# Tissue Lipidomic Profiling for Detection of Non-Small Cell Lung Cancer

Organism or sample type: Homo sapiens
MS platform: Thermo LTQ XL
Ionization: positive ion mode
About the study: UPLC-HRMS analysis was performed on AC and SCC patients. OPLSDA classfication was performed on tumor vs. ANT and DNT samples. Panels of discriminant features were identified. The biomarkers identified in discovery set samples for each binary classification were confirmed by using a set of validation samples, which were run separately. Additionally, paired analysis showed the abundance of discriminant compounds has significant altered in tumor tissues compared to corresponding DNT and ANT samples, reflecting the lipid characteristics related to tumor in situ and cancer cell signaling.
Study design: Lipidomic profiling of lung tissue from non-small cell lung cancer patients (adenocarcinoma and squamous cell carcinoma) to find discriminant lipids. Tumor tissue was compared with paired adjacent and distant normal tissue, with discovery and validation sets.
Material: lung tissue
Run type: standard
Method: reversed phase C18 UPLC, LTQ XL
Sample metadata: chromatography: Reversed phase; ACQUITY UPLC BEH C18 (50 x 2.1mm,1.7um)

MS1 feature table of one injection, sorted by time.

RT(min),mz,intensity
14.13,690.6362,2.9e5
14.15,646.6110,2.3e5
14.15,281.2474,2.0e5
14.15,658.4108,1.8e5
14.16,636.6284,2.6e5
14.16,485.2890,2.3e5
14.16,746.6628,1.9e5
14.18,369.3513,2.9e5
14.18,293.1708,2.4e5
14.18,300.2896,2.2e5
14.18,664.6232,2.1e5
14.18,380.3369,2.0e5
14.18,486.3901,1.8e5
14.20,617.5113,3.6e5
14.20,690.5799,3.6e5
14.20,706.6700,3.5e5
14.20,392.2875,2.8e5
14.20,503.4417,2.7e5
14.20,293.2108,2.4e5
14.20,846.6200,2.3e5
14.20,338.3204,2.3e5
14.20,163.1117,2.0e5
14.20,256.2269,2.0e5
14.20,186.2216,2.0e5
14.20,227.1834,1.9e5
14.22,648.6285,3.3e5
14.22,141.0909,2.7e5
14.22,488.3944,2.6e5
14.22,300.2016,2.4e5
14.22,796.6290,2.1e5
14.22,510.3246,2.0e5
14.22,612.5558,1.9e5
14.24,997.3091,2.7e5
14.24,416.3926,2.7e5
14.24,116.0821,2.1e5
14.24,433.0917,2.0e5
14.24,110.0603,2.0e5
14.24,139.0753,1.9e5
14.26,151.0865,2.9e5
14.26,155.1178,2.6e5
